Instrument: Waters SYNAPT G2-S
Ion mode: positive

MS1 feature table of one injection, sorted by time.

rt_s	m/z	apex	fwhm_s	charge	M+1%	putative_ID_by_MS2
409	158.1177	6.2e5	17	1	7
409	420.1334	2.9e4	26	1	21
409	761.2988	2.1e4	17	1	41
409	382.1778	2.1e4	21	1	24
409	475.1688	2.1e4	17	1	26
409	338.1888	1.5e4	26	1	19
413	196.0732	3.1e4	21	1	18
413	553.2915	2.1e4	33	1	13
413	456.3299	1.8e4	30	1	28
418	307.0431	3.0e5	26	1	10
418	301.1426	2.4e4	26	-	-
418	278.1314	2.3e4	16	1	27
418	230.0696	1.4e4	12	-	-
421	593.3307	2.5e5	26	1	34
421	138.0545	2.0e4	16	-	-
421	246.1809	1.9e4	21	1	14
421	534.2929	1.9e4	21	1	34
421	360.0767	1.8e4	12	-	-
421	260.0525	1.5e4	12	-	-
421	357.2482	1.5e4	26	1	18
425	244.0789	1.9e5	12	1	8
425	153.0408	9.8e4	12	-	-
425	276.1800	3.2e4	16	-	-
425	136.0143	3.1e4	12	-	-
425	631.2859	2.3e4	21	1	31
425	228.9522	2.0e4	16	-	-
425	110.0349	1.6e4	16	-	-
425	514.3321	1.5e4	12	-	-
425	226.0683	1.3e4	12	-	-
430	144.1021	6.7e5	14	1	6
430	182.0578	2.5e5	17	1	8
430	355.2622	2.4e5	17	1	22
430	591.3148	6.1e4	17	1	34
430	430.3144	4.9e4	16	1	23
430	373.2724	4.6e4	17	1	23
430	549.1863	1.6e4	14	1	26
430	428.2991	1.3e4	14	1	25
434	166.0839	1.1e5	14	-	-
439	152.0568	8.6e4	13	-	-	C5H6N5O+
439	218.1385	3.9e4	21	1	11
439	322.0545	2.6e4	13	1	16
439	135.0302	1.3e4	13	-	-
442	118.0864	6.9e5	17	1	5
442	156.0422	2.7e5	17	1	5
442	140.0683	2.1e5	17	1	5
442	257.1470	1.5e5	17	1	10	C10H22N2NaO4+
442	112.0524	2.3e4	17	-	-
447	355.2624	1.1e5	16	1	23
447	565.1603	1.7e4	16	-	-
447	549.1868	1.3e4	12	1	24
451	357.2775	5.7e4	20	1	25
451	593.3067	3.6e4	12	1	31
451	357.2487	2.0e4	12	-	-
451	577.3322	2.0e4	17	1	34
459	104.1071	1.5e5	17	1	6
467	773.0738	8.8e4	13	-	-
467	126.0221	6.3e4	17	1	3
467	775.0710	2.6e4	13	-	-
467	414.0003	2.4e4	13	-	-
467	811.0287	1.3e4	13	-	-
467	229.1546	1.3e4	33	1	11
471	200.1214	1.7e4	17	1	14
471	288.9842	1.6e4	17	-	-
476	634.3125	3.4e4	21	-	-
483	262.1647	1.5e5	16	1	12
483	138.0551	1.1e5	16	1	7
483	120.1020	4.8e4	16	-	-	C5H14NO2+
483	102.0915	2.2e4	16	-	-
488	144.0479	2.8e4	17	-	-
488	122.0713	2.4e4	17	-	-
492	204.1230	3.9e5	17	1	8
492	136.0757	7.3e4	17	-	-
492	119.0492	6.2e4	17	-	-
492	123.0441	4.0e4	17	-	-
492	145.0498	3.9e4	17	-	-
492	147.0441	3.4e4	12	-	-	C9H7O2+
492	165.0545	2.6e4	17	-	-
492	201.9336	1.7e4	34	-	-
492	607.2857	1.5e4	13	-	-
496	609.3011	2.1e5	17	1	30
496	593.3274	8.3e4	17	1	30
496	355.2623	5.7e4	17	1	23
496	357.2486	3.6e4	45	1	19
496	500.2465	1.7e4	17	1	27
496	373.2725	1.5e4	12	1	28
500	171.1492	1.1e5	25	1	9
500	188.1757	7.3e4	21	1	10
500	521.1760	6.2e4	21	1	27
500	100.0758	5.7e4	25	-	-
505	311.1595	1.7e5	16	-	-
505	773.0736	6.0e4	21	1	18
505	413.9995	2.1e4	21	-	-
509	276.1436	1.2e5	21	1	12
509	258.1331	5.2e4	25	1	13
509	230.1383	3.8e4	17	1	18
509	316.1356	3.8e4	21	1	15
509	332.1099	3.2e4	17	1	13
509	402.1248	3.1e4	17	1	19
509	186.0872	1.8e4	26	-	-
509	552.2347	1.8e4	17	1	54
513	427.1375	2.5e5	12	-	-	C16H23N6O6S+
513	211.0685	1.8e5	12	-	-
513	110.0713	5.8e4	16	-	-
513	156.0767	2.5e4	16	-	-
513	144.0653	1.9e4	16	-	-
513	407.2271	1.4e4	21	1	35
518	323.0379	1.4e6	17	-	-
518	248.1488	1.3e6	17	1	11
518	234.1484	7.5e4	12	-	-
518	189.0756	5.9e4	17	-	-
518	203.0523	5.8e4	17	-	-
518	348.1688	5.2e4	17	-	-
518	455.1657	4.5e4	12	-	-
518	389.1303	4.4e4	17	-	-
518	276.0892	3.8e4	14	-	-
518	460.1671	3.4e4	14	-	-
518	294.0998	2.3e4	14	-	-
518	212.1040	1.2e4	14	-	-
521	379.1196	4.2e4	17	-	-
521	277.0894	2.8e4	17	-	-
521	395.0935	2.5e4	17	-	-
521	610.3564	2.3e4	17	1	39
521	263.0732	1.9e4	17	-	-
521	350.0657	1.5e4	17	-	-
521	334.0923	1.4e4	17	-	-
521	391.0998	1.2e4	14	-	-
526	380.0941	3.0e5	17	1	11
526	364.1203	1.9e5	17	1	12	C12H23NNaO10+
526	262.1280	1.7e5	17	-	-
526	244.1175	8.4e4	25	-	-
526	216.1226	6.0e4	17	-	-
526	204.1339	4.4e4	17	1	8
526	202.0684	3.6e4	17	-	-
526	143.0313	2.0e4	12	-	-
526	442.1685	1.2e4	12	-	-
526	234.1331	1.2e4	14	-	-
530	795.3619	1.4e5	22	-	-
530	757.4050	5.4e4	22	-	-
530	288.2022	4.9e4	12	-	-
530	157.0970	4.2e4	21	-	-
530	326.1212	3.7e4	21	-	-
535	457.1670	4.2e5	25	1	19
535	481.1640	1.3e5	12	-	-
535	252.0773	7.1e4	17	-	-
535	184.0904	6.5e4	21	-	-
535	479.1485	4.7e4	17	-	-
535	310.1149	3.7e4	12	-	-
535	326.1100	3.5e4	25	-	-
535	398.0936	3.1e4	12	-	-
535	354.1043	1.3e4	25	-	-
539	186.1059	1.8e6	12	1	8
539	230.0955	8.2e5	12	1	9	C9H16N3O2S+
539	127.0325	2.9e5	12	1	6
539	268.0513	2.9e5	17	1	9
539	497.1369	2.8e5	12	-	-
539	495.1224	1.1e5	17	1	21
539	491.0976	1.1e5	12	-	-
539	535.0871	1.1e5	12	-	-
539	176.1280	6.6e4	17	-	-
539	297.1438	4.4e4	17	-	-
539	499.1359	4.1e4	12	-	-
539	164.9883	3.5e4	21	-	-
539	185.0969	3.1e4	17	-	-
539	180.9831	1.8e4	21	-	-
539	224.0615	1.4e4	21	-	-
542	203.1389	5.5e4	12	1	12
542	245.1602	2.5e4	16	-	-
542	369.2483	2.3e4	42	1	20
542	773.3800	1.5e4	16	-	-
542	699.3610	1.3e4	12	-	-
547	160.0968	7.8e4	17	-	-	C7H14NO3+
547	283.0620	1.9e4	21	-	-
547	306.0068	1.2e4	17	-	-
556	270.0636	4.9e4	17	-	-	C8H16NO7S+
556	252.0533	3.1e4	17	-	-
556	290.0088	2.7e4	14	-	-
556	326.0299	2.3e4	14	-	-
556	510.1930	1.3e4	12	-	-
568	363.9853	2.8e5	17	1	8
568	308.0190	1.6e4	12	-	-
572	195.9770	9.2e4	16	-	-
572	469.0943	9.0e4	12	1	16
572	507.0502	2.6e4	21	-	-
577	165.9665	3.5e5	14	-	-
577	167.9646	4.1e4	21	-	-
581	176.8753	1.1e6	34	1	1
581	136.9402	1.1e5	25	-	-
581	234.9168	6.0e4	25	-	-
581	332.8931	5.7e4	25	-	-
581	361.9193	5.4e4	17	-	-
581	263.9430	5.0e4	14	-	-
581	401.8544	2.3e4	21	-	-
581	568.7821	1.9e4	25	-	-
581	666.7579	1.9e4	25	-	-
581	334.8915	1.6e4	25	-	-
581	695.7840	1.4e4	14	1	24
581	138.9384	1.3e4	25	-	-
581	180.8716	1.3e4	34	-	-
585	372.8280	4.0e4	25	-	-
585	470.8041	2.4e4	25	-	-
